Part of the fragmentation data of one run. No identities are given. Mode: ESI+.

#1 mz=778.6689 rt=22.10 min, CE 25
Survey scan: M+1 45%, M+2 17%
Peak m/z | RA
----- | -----
107.061 | 64
222.120 | 66
298.809 | 72
334.098 | 73
475.097 | 100
520.384 | 62
670.685 | 86
686.899 | 75
704.093 | 62
718.943 | 78

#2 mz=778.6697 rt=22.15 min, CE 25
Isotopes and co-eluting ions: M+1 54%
Peak m/z | RA
----- | -----
118.898 | 84
125.869 | 72
159.886 | 81
167.925 | 91
193.094 | 81
334.749 | 100
460.007 | 82
539.268 | 82
656.615 | 94
777.152 | 83

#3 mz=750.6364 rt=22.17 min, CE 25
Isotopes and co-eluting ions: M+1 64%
Peak m/z | RA
----- | -----
173.905 | 89
197.769 | 93
206.835 | 86
376.971 | 81
446.117 | 82
620.298 | 99
703.393 | 91
719.747 | 100

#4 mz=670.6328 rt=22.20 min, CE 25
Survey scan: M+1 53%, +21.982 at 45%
Peak m/z | RA
----- | -----
282.279 | 39
320.842 | 14
335.967 | 13
527.108 | 14
562.822 | 12
577.223 | 13
620.405 | 12
634.618 | 23
652.622 | 100
670.636 | 63

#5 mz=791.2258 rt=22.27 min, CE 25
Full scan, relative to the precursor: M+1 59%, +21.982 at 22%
Peak m/z | RA
----- | -----
121.028 | 99
137.023 | 10
204.203 | 12
213.054 | 57
284.271 | 11
307.198 | 11
315.144 | 12
451.820 | 10
789.203 | 34
791.226 | 100

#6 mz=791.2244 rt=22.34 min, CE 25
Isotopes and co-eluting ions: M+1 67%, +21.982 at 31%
Peak m/z | RA
----- | -----
121.028 | 89
136.888 | 12
140.171 | 12
213.053 | 55
486.901 | 12
684.414 | 12
697.180 | 17
789.204 | 31
789.617 | 30
791.225 | 100

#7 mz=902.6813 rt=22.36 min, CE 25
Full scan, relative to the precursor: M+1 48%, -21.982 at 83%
Peak m/z | RA
----- | -----
132.099 | 8
136.124 | 7
265.088 | 8
350.195 | 7
410.410 | 7
512.168 | 7
727.821 | 9
902.677 | 100

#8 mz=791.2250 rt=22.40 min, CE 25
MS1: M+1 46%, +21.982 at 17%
Peak m/z | RA
----- | -----
121.028 | 82
203.865 | 11
213.054 | 46
440.533 | 12
584.298 | 11
697.174 | 20
719.422 | 11
789.209 | 37
789.616 | 84
791.220 | 100

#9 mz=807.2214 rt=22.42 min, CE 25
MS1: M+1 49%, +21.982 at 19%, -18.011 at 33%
Peak m/z | RA
----- | -----
171.949 | 13
213.054 | 85
252.247 | 14
291.203 | 17
329.098 | 15
397.734 | 13
475.671 | 16
515.876 | 13
598.569 | 14
789.209 | 100

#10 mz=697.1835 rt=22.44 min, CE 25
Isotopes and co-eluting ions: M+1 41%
Peak m/z | RA
----- | -----
121.028 | 100
305.834 | 20
350.737 | 15
454.966 | 21
482.184 | 17
522.329 | 16
546.970 | 19
625.720 | 17
658.981 | 17
697.183 | 50

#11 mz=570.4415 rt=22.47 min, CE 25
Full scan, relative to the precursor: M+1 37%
Peak m/z | RA
----- | -----
117.990 | 4
120.048 | 4
199.985 | 4
294.328 | 4
364.277 | 15
391.977 | 5
423.095 | 5
504.965 | 4
554.231 | 5
570.441 | 100

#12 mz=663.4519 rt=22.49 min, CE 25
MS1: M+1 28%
Peak m/z | RA
----- | -----
110.142 | 31
247.969 | 31
278.211 | 38
336.869 | 27
460.554 | 31
495.262 | 94
551.323 | 77
607.386 | 100
661.509 | 51
663.455 | 98

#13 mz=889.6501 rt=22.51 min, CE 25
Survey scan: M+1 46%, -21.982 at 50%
Peak m/z | RA
----- | -----
312.957 | 11
356.189 | 11
416.127 | 9
504.446 | 10
545.536 | 9
635.495 | 11
664.122 | 9
711.144 | 10
734.372 | 10
889.647 | 100

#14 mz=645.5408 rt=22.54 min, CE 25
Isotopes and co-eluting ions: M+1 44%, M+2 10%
Peak m/z | RA
----- | -----
105.874 | 1
138.021 | 1
147.998 | 1
246.149 | 1
275.159 | 1
290.318 | 1
342.678 | 1
391.883 | 1
496.099 | 1
645.541 | 100

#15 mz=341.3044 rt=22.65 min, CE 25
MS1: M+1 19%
Peak m/z | RA
----- | -----
112.076 | 2
162.021 | 2
245.100 | 2
264.756 | 2
279.348 | 2
299.062 | 6
341.305 | 100

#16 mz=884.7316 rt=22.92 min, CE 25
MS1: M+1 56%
Peak m/z | RA
----- | -----
118.112 | 21
121.028 | 96
198.164 | 22
213.054 | 100
251.092 | 22
266.955 | 24
424.667 | 22

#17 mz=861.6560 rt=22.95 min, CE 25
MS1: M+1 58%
Peak m/z | RA
----- | -----
465.279 | 1
861.656 | 100

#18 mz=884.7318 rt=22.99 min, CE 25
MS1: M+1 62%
Peak m/z | RA
----- | -----
121.028 | 98
164.002 | 30
192.774 | 39
213.054 | 100
220.993 | 36
249.180 | 29
349.985 | 29
352.881 | 32
419.306 | 33
829.313 | 34

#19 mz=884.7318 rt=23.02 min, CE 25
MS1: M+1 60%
Peak m/z | RA
----- | -----
121.028 | 100
127.041 | 28
143.120 | 24
168.064 | 24
213.053 | 88
289.289 | 28
303.049 | 27
598.504 | 27
598.581 | 24
697.187 | 47

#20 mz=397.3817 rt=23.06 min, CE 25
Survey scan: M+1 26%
Peak m/z | RA
----- | -----
127.850 | 5
147.116 | 8
148.036 | 5
192.120 | 6
256.242 | 5
347.725 | 4
381.914 | 5
397.382 | 100

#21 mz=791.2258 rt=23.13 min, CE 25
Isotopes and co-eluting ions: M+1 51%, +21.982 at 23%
Peak m/z | RA
----- | -----
121.028 | 85
163.164 | 10
213.053 | 44
366.988 | 10
457.794 | 10
480.731 | 10
621.476 | 10
789.205 | 30
789.613 | 10
791.226 | 100

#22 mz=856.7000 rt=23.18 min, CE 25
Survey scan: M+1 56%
Peak m/z | RA
----- | -----
146.814 | 18
150.042 | 17
338.931 | 19
387.897 | 18
397.381 | 100
550.250 | 20
756.995 | 17
768.446 | 20
785.939 | 20
846.249 | 18

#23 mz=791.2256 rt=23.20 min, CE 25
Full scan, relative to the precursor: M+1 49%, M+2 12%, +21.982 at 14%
Peak m/z | RA
----- | -----
105.939 | 10
121.028 | 82
170.970 | 11
213.054 | 55
276.917 | 11
365.936 | 10
680.008 | 10
789.206 | 30
789.582 | 10
791.222 | 100

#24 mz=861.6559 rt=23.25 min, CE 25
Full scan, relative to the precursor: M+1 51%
Peak m/z | RA
----- | -----
121.860 | 4
171.004 | 4
211.082 | 4
236.985 | 4
288.128 | 4
329.156 | 4
400.038 | 4
402.452 | 4
645.760 | 4
861.655 | 100

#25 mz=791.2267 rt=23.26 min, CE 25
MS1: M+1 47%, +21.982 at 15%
Peak m/z | RA
----- | -----
121.028 | 90
186.038 | 10
213.054 | 48
251.888 | 9
316.879 | 11
576.097 | 10
624.590 | 10
771.375 | 10
789.206 | 33
791.224 | 100

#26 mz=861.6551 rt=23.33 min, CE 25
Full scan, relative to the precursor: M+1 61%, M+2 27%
Peak m/z | RA
----- | -----
104.859 | 3
168.218 | 3
216.234 | 5
225.791 | 3
253.318 | 4
471.098 | 3
588.622 | 3
647.476 | 6
826.491 | 3
861.655 | 100

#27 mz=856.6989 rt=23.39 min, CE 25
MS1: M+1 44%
Peak m/z | RA
----- | -----
303.368 | 6
397.382 | 9
433.969 | 6
434.713 | 6
469.147 | 7
647.471 | 100
648.456 | 9
696.782 | 6
716.492 | 8
724.667 | 7

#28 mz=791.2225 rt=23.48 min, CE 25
Peak m/z | RA
----- | -----
121.028 | 73
191.053 | 13
213.054 | 49
244.787 | 10
411.778 | 11
539.450 | 12
619.713 | 10
697.185 | 16
789.201 | 22
791.224 | 100

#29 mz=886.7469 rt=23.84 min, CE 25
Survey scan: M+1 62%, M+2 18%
Peak m/z | RA
----- | -----
121.028 | 87
126.891 | 42
213.054 | 77
243.220 | 41
328.695 | 41
360.036 | 60
397.380 | 100
647.472 | 76
884.255 | 100
885.236 | 47

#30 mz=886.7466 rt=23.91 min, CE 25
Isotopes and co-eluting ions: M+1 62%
Peak m/z | RA
----- | -----
121.028 | 62
126.054 | 40
168.065 | 37
213.053 | 31
337.732 | 21
397.381 | 100
470.343 | 82
647.477 | 28
698.182 | 29
884.254 | 68

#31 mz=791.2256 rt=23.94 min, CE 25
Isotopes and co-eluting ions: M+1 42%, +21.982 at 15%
Peak m/z | RA
----- | -----
121.028 | 92
180.233 | 9
213.053 | 51
277.953 | 9
347.333 | 9
647.473 | 17
697.185 | 15
784.137 | 12
789.201 | 32
791.224 | 100

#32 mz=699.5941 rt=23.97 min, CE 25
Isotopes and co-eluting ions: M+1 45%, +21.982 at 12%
Peak m/z | RA
----- | -----
105.000 | 41
121.028 | 54
125.132 | 8
147.046 | 24
357.284 | 13
429.301 | 38
636.333 | 8
665.210 | 8
697.178 | 31
699.593 | 100

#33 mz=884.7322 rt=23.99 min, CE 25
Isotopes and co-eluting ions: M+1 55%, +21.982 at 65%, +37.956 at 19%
Peak m/z | RA
----- | -----
101.882 | 18
121.027 | 100
135.842 | 17
185.065 | 17
213.055 | 74
397.396 | 18
428.450 | 19
525.712 | 18
578.182 | 23
710.146 | 18

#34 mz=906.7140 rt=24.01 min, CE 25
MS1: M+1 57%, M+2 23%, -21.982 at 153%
Peak m/z | RA
----- | -----
112.013 | 4
196.144 | 4
361.711 | 4
396.925 | 4
516.322 | 4
530.324 | 3
594.207 | 4
712.106 | 5
818.661 | 4
906.711 | 100

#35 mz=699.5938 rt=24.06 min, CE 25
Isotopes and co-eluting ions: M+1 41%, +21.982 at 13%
Peak m/z | RA
----- | -----
105.000 | 60
111.118 | 14
121.028 | 84
122.911 | 11
147.047 | 15
165.058 | 29
357.281 | 16
429.301 | 49
697.184 | 30
699.593 | 100

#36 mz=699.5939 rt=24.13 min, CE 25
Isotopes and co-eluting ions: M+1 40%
Peak m/z | RA
----- | -----
105.000 | 16
121.028 | 100
165.058 | 19
175.187 | 11
429.304 | 25
557.182 | 12
568.810 | 12
681.124 | 12
697.177 | 24
699.592 | 60

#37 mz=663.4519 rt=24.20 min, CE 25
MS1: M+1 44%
Peak m/z | RA
----- | -----
145.816 | 31
425.971 | 25
467.104 | 27
481.868 | 26
495.264 | 78
551.326 | 86
592.742 | 27
607.390 | 100
658.950 | 26
663.456 | 95

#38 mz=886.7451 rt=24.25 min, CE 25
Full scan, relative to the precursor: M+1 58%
Peak m/z | RA
----- | -----
121.027 | 71
144.130 | 39
213.055 | 77
303.748 | 49
314.168 | 40
314.942 | 40
753.515 | 40
770.162 | 39
846.717 | 41
884.254 | 100

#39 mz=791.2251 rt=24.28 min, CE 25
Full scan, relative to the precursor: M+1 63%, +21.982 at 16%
Peak m/z | RA
----- | -----
102.046 | 8
121.028 | 86
169.143 | 8
213.054 | 52
386.378 | 10
423.060 | 9
453.395 | 8
697.175 | 13
789.215 | 33
791.223 | 100

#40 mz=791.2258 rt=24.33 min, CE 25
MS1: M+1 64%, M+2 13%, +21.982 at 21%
Peak m/z | RA
----- | -----
121.027 | 79
213.053 | 54
222.242 | 8
366.027 | 9
467.746 | 8
695.414 | 9
697.172 | 17
789.205 | 33
791.224 | 100

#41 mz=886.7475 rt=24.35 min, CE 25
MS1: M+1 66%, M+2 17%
Peak m/z | RA
----- | -----
121.028 | 60
199.173 | 24
206.895 | 35
213.054 | 53
302.015 | 26
591.351 | 28
642.297 | 29
648.381 | 31
884.255 | 100
885.242 | 50

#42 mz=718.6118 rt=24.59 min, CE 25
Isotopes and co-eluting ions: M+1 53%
Peak m/z | RA
----- | -----
104.962 | 22
161.894 | 25
173.877 | 25
259.899 | 23
286.167 | 23
297.978 | 22
399.724 | 22
436.237 | 24
544.616 | 25
718.611 | 100

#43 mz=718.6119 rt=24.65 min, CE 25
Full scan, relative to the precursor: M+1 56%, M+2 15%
Peak m/z | RA
----- | -----
203.251 | 9
251.911 | 10
349.998 | 10
423.306 | 11
517.904 | 10
582.245 | 9
644.891 | 13
676.339 | 10
699.205 | 13
718.610 | 100

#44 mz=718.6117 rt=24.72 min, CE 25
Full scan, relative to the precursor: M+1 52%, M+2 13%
Peak m/z | RA
----- | -----
111.080 | 15
119.040 | 19
183.025 | 19
304.088 | 16
306.045 | 18
325.149 | 18
410.982 | 16
508.245 | 16
699.198 | 26
718.610 | 100

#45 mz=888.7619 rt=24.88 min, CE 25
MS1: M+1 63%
Peak m/z | RA
----- | -----
218.986 | 96
328.080 | 84
639.575 | 93
763.043 | 100

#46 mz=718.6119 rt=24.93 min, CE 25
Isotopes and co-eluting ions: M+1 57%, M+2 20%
Peak m/z | RA
----- | -----
103.122 | 45
155.175 | 45
225.875 | 42
249.235 | 46
269.779 | 58
334.689 | 41
349.905 | 45
699.194 | 100

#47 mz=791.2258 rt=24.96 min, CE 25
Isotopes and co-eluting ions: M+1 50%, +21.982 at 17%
Peak m/z | RA
----- | -----
121.028 | 77
165.135 | 8
181.971 | 9
213.054 | 58
328.946 | 9
425.676 | 9
697.180 | 12
771.409 | 9
789.211 | 26
791.223 | 100

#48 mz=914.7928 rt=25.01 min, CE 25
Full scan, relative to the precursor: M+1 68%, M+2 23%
Peak m/z | RA
----- | -----
103.054 | 66
116.069 | 84
129.966 | 68
147.114 | 67
288.985 | 92
494.756 | 71
629.068 | 100

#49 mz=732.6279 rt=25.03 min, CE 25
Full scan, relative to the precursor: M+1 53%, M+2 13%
Peak m/z | RA
----- | -----
133.904 | 99
140.999 | 81
217.746 | 85
265.899 | 71
336.698 | 75
389.700 | 74
391.754 | 82
497.573 | 72
646.684 | 70
732.626 | 100

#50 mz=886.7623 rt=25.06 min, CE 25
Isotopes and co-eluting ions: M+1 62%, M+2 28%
Peak m/z | RA
----- | -----
109.100 | 38
121.028 | 76
121.100 | 39
123.116 | 36
135.115 | 37
189.165 | 32
213.054 | 74
630.336 | 40
809.714 | 43
884.260 | 100

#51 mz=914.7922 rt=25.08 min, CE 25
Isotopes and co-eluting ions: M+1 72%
Peak m/z | RA
----- | -----
101.889 | 93
113.958 | 81
144.082 | 75
160.066 | 79
183.818 | 91
434.882 | 84
556.759 | 100
674.826 | 84
715.808 | 82

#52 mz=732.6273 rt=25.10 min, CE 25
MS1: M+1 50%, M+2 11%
Peak m/z | RA
----- | -----
115.953 | 83
222.767 | 100
386.052 | 91
598.732 | 93

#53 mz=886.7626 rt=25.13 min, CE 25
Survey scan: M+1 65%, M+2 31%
Peak m/z | RA
----- | -----
112.925 | 29
121.027 | 69
122.030 | 31
304.929 | 28
392.927 | 30
455.254 | 27
585.918 | 28
633.079 | 33
884.257 | 100
885.244 | 47

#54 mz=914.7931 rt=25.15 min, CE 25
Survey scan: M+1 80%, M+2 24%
Peak m/z | RA
----- | -----
130.061 | 79
172.191 | 77
337.693 | 84
449.432 | 90
458.486 | 72
464.357 | 80
492.889 | 87
713.848 | 86
866.345 | 100

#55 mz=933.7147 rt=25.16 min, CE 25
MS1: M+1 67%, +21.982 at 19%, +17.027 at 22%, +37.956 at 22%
Peak m/z | RA
----- | -----
136.906 | 6
144.863 | 6
291.231 | 100
347.257 | 18
386.097 | 6
442.710 | 6
510.122 | 6
625.482 | 49
655.497 | 14
933.709 | 24

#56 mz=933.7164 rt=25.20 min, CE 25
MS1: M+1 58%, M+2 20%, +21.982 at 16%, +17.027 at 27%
Peak m/z | RA
----- | -----
147.944 | 5
232.763 | 5
291.231 | 100
330.379 | 5
347.257 | 15
524.588 | 5
625.480 | 42
655.491 | 15
754.576 | 5
933.714 | 29

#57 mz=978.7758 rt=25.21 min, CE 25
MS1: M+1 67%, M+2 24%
Peak m/z | RA
----- | -----
203.914 | 31
204.825 | 34
213.053 | 33
291.231 | 100
294.981 | 37
312.926 | 37
338.880 | 40
533.302 | 37

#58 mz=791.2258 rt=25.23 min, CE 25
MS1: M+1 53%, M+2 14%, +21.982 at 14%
Peak m/z | RA
----- | -----
121.028 | 100
147.091 | 8
172.146 | 7
213.054 | 54
214.056 | 7
238.867 | 7
534.940 | 7
697.185 | 13
789.207 | 32
791.223 | 96

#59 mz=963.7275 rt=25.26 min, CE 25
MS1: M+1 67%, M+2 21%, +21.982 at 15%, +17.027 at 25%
Peak m/z | RA
----- | -----
291.231 | 100
347.257 | 17
655.490 | 33
963.725 | 21

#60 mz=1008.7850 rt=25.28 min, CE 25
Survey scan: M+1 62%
Peak m/z | RA
----- | -----
131.111 | 34
220.234 | 34
291.232 | 100
352.726 | 40
559.635 | 35
566.538 | 36
614.734 | 35
655.486 | 56
963.727 | 44
984.371 | 33

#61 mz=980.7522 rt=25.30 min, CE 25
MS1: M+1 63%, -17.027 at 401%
Peak m/z | RA
----- | -----
127.962 | 37
132.928 | 38
221.108 | 38
259.786 | 38
291.231 | 100
368.825 | 46
533.698 | 39
603.331 | 41
661.778 | 39
893.712 | 43

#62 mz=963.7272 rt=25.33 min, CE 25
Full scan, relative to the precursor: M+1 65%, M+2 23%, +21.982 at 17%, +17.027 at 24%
Peak m/z | RA
----- | -----
291.231 | 100
347.257 | 16
655.490 | 34
963.725 | 23

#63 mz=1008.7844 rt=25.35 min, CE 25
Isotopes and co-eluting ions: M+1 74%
Peak m/z | RA
----- | -----
271.803 | 21
275.797 | 21
281.863 | 22
291.230 | 100
655.490 | 53
709.625 | 21
900.282 | 21
915.824 | 20
963.717 | 34
987.491 | 22

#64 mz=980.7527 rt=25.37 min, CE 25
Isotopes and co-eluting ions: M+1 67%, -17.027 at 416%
Peak m/z | RA
----- | -----
114.852 | 87
328.747 | 77
493.845 | 74
737.459 | 97
814.911 | 100

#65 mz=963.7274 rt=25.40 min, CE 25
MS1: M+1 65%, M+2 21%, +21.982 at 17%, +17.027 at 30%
Peak m/z | RA
----- | -----
291.231 | 100
347.256 | 15
655.490 | 35
963.725 | 23

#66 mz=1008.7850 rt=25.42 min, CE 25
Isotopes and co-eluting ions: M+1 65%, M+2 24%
Peak m/z | RA
----- | -----
223.092 | 25
291.230 | 100
344.195 | 26
404.944 | 25
416.015 | 24
655.484 | 39
708.269 | 26
778.230 | 25
883.320 | 26
963.739 | 79

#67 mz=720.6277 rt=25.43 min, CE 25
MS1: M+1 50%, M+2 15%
Peak m/z | RA
----- | -----
501.208 | 26
511.302 | 19
571.183 | 18
573.407 | 20
587.004 | 18
720.628 | 100

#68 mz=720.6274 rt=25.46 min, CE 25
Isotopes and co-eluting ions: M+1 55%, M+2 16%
Peak m/z | RA
----- | -----
138.141 | 21
211.164 | 26
232.266 | 22
244.107 | 23
446.686 | 23
594.576 | 27
664.155 | 29
720.625 | 100

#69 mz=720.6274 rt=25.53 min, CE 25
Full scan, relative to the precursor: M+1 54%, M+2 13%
Peak m/z | RA
----- | -----
108.143 | 22
266.733 | 24
318.681 | 23
393.256 | 25
411.375 | 24
488.769 | 26
535.766 | 24
548.479 | 25
635.440 | 26
720.630 | 100

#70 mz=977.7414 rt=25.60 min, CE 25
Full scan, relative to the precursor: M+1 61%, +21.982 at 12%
Peak m/z | RA
----- | -----
165.126 | 4
213.053 | 6
291.231 | 85
305.247 | 73
347.258 | 9
361.273 | 9
655.489 | 16
669.507 | 31
977.740 | 100

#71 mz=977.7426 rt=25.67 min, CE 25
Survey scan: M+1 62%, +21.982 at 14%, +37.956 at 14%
Peak m/z | RA
----- | -----
213.053 | 8
291.231 | 100
305.246 | 85
347.255 | 15
361.273 | 10
655.488 | 17
669.504 | 32
789.180 | 6
975.273 | 7
977.740 | 96

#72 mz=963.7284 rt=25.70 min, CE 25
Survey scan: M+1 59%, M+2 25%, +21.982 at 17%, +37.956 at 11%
Peak m/z | RA
----- | -----
291.231 | 100
292.700 | 6
347.258 | 20
496.840 | 6
655.490 | 38
662.235 | 8
695.559 | 6
744.208 | 8
776.306 | 6
819.216 | 7

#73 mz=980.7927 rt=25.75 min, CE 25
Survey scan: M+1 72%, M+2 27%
Peak m/z | RA
----- | -----
291.231 | 100
292.234 | 39
305.246 | 36
347.257 | 14
627.497 | 26
670.513 | 17
734.345 | 7
794.658 | 7
935.727 | 37
978.737 | 41

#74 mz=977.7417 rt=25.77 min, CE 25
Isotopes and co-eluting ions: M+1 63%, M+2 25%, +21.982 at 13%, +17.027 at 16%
Peak m/z | RA
----- | -----
213.054 | 25
291.231 | 100
305.246 | 73
347.257 | 14
643.346 | 10
655.491 | 18
669.502 | 31
975.310 | 10
975.676 | 15
977.738 | 67

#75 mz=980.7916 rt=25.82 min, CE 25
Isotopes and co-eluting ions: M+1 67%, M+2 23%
Peak m/z | RA
----- | -----
291.231 | 100
292.234 | 23
305.246 | 27
306.248 | 19
347.262 | 15
530.375 | 13
549.754 | 10
627.498 | 26
935.734 | 30
978.746 | 43

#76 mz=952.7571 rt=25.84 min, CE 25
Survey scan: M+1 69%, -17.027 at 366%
Peak m/z | RA
----- | -----
156.986 | 93
161.988 | 91
275.171 | 79
285.780 | 94
291.232 | 95
440.247 | 81
520.740 | 99
802.103 | 79
824.928 | 79
912.817 | 100

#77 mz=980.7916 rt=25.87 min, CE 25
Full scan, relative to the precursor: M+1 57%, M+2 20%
Peak m/z | RA
----- | -----
180.973 | 17
291.230 | 100
292.233 | 19
305.245 | 30
353.245 | 20
627.498 | 34
743.317 | 20
917.695 | 17
935.729 | 29
978.737 | 36

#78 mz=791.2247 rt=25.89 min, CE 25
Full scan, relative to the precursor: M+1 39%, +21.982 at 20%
Peak m/z | RA
----- | -----
109.925 | 9
121.028 | 100
156.146 | 8
191.793 | 8
213.035 | 8
213.055 | 47
650.142 | 8
697.174 | 12
789.206 | 35
791.225 | 86

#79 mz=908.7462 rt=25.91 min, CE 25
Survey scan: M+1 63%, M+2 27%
Peak m/z | RA
----- | -----
161.920 | 40
168.823 | 44
221.114 | 43
327.313 | 45
333.076 | 100
352.431 | 47
450.966 | 49
507.029 | 44
540.758 | 51
789.007 | 45

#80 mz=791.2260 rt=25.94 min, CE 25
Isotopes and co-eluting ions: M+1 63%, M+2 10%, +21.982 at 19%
Peak m/z | RA
----- | -----
121.028 | 83
207.236 | 8
213.054 | 59
307.791 | 8
433.067 | 8
588.901 | 8
679.964 | 8
697.189 | 14
789.212 | 31
791.224 | 100

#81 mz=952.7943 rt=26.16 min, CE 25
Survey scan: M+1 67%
Peak m/z | RA
----- | -----
156.113 | 20
197.080 | 75
289.221 | 21
291.231 | 92
434.759 | 22
537.973 | 19
599.503 | 58
627.494 | 69
907.731 | 100
950.741 | 36

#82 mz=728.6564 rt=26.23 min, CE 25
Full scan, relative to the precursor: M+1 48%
Peak m/z | RA
----- | -----
136.953 | 40
143.015 | 80
199.866 | 36
401.478 | 44
474.988 | 39
513.016 | 38
515.293 | 47
553.654 | 35
725.354 | 40
728.661 | 100

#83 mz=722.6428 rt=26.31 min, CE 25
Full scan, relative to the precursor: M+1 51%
Peak m/z | RA
----- | -----
108.144 | 77
119.054 | 74
131.095 | 91
177.130 | 76
191.107 | 96
203.073 | 100
232.061 | 84
311.960 | 77
672.110 | 82

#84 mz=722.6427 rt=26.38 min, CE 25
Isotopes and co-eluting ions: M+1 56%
Peak m/z | RA
----- | -----
121.001 | 93
130.135 | 100
170.013 | 80
211.788 | 78
308.838 | 92
383.336 | 80
414.025 | 93
447.913 | 87
451.808 | 81
678.205 | 81

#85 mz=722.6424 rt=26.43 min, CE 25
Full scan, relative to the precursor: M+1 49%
Peak m/z | RA
----- | -----
228.085 | 100
266.299 | 100
329.111 | 100

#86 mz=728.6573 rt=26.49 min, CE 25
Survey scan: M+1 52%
Peak m/z | RA
----- | -----
143.017 | 100
190.893 | 66
194.916 | 56
413.133 | 56
467.160 | 56
569.714 | 58
728.650 | 92

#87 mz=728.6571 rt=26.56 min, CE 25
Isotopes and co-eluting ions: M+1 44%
Peak m/z | RA
----- | -----
110.901 | 100
213.897 | 72
332.908 | 73
397.012 | 89
518.562 | 94
659.538 | 78

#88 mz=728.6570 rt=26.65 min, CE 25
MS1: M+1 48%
Peak m/z | RA
----- | -----
120.161 | 92
121.004 | 94
147.913 | 95
224.094 | 100
338.230 | 98
389.452 | 94
406.263 | 96
626.716 | 96
634.072 | 87
704.662 | 91

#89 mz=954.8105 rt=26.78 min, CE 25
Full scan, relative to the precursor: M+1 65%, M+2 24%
Peak m/z | RA
----- | -----
291.231 | 100
347.256 | 30
361.732 | 23
401.163 | 25
555.792 | 23
601.517 | 53
616.296 | 25
629.508 | 33
663.404 | 23
909.756 | 67

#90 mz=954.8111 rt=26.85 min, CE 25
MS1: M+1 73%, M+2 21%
Peak m/z | RA
----- | -----
291.230 | 77
332.025 | 42
432.315 | 43
476.988 | 46
483.162 | 51
601.509 | 69
635.226 | 54
705.916 | 41
909.753 | 100
935.992 | 43

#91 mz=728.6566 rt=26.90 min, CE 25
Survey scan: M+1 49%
Peak m/z | RA
----- | -----
221.063 | 75
245.187 | 77
305.173 | 71
355.358 | 94
403.255 | 100
438.298 | 76
536.561 | 76
541.690 | 81
570.651 | 79
639.494 | 70

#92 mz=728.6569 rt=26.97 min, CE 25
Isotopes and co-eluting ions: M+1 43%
Peak m/z | RA
----- | -----
118.966 | 81
128.955 | 75
134.166 | 87
171.207 | 77
171.963 | 93
256.026 | 76
291.125 | 94
382.729 | 100
482.890 | 85

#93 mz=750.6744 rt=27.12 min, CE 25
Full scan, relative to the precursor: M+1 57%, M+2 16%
Peak m/z | RA
----- | -----
180.131 | 27
181.864 | 25
241.259 | 30
428.357 | 31
497.973 | 26
529.269 | 26
699.299 | 32
701.212 | 24
733.114 | 27
750.685 | 100

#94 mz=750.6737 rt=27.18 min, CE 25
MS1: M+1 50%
Peak m/z | RA
----- | -----
102.069 | 74
124.940 | 72
152.000 | 69
241.775 | 69
450.550 | 75
474.786 | 73
481.271 | 70
486.957 | 69
664.616 | 74
750.683 | 100

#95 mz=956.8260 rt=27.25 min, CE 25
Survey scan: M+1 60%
Peak m/z | RA
----- | -----
180.174 | 41
291.232 | 93
332.290 | 50
446.157 | 50
480.451 | 46
577.557 | 52
603.527 | 60
629.510 | 49
710.588 | 42
911.759 | 100

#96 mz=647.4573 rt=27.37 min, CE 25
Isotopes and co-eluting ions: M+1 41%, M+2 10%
Peak m/z | RA
----- | -----
111.105 | 5
160.929 | 5
173.007 | 5
191.792 | 4
250.896 | 5
481.325 | 5
502.368 | 5
526.466 | 5
609.812 | 5
647.456 | 100

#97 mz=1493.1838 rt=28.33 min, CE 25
Peak m/z | RA
----- | -----
168.064 | 55
240.295 | 58
544.132 | 53
626.817 | 57
966.320 | 55
1049.557 | 64
1083.235 | 61
1106.663 | 63
1129.921 | 100
1147.444 | 54

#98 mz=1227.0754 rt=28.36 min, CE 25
Peak m/z | RA
----- | -----
110.092 | 55
186.817 | 63
195.106 | 54
230.781 | 51
324.769 | 56
491.320 | 51
692.601 | 57
1016.634 | 57
1051.265 | 58
1129.902 | 100

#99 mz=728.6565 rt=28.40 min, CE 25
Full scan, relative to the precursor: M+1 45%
Peak m/z | RA
----- | -----
140.145 | 80
230.013 | 98
375.898 | 86
377.136 | 84
381.847 | 93
511.371 | 86
536.968 | 86
581.216 | 87
600.184 | 100
703.335 | 92

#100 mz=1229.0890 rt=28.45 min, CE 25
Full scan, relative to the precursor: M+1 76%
Peak m/z | RA
----- | -----
109.100 | 61
121.100 | 74
135.115 | 58
149.132 | 100
161.133 | 52
163.146 | 57
273.987 | 38
279.692 | 45
717.583 | 37
1129.900 | 64

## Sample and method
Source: Hevea brasiliensis
Mass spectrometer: Thermo LTQ XL
Study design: Latex lipidomes of six Hevea species and varieties were compared to find lipid differences that may underlie latex properties. H. brasiliensis was compared with related Hevea species, using three biological replicates per sample.
This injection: strain: RRIM 600; material: latex; method: positive mode, reversed phase C18; species: H. brasiliensis RRIM 600; sample source: Latex
Project: Comprehensive lipidomic analysis of six Hevea species and varieties related to latex biosynthesis
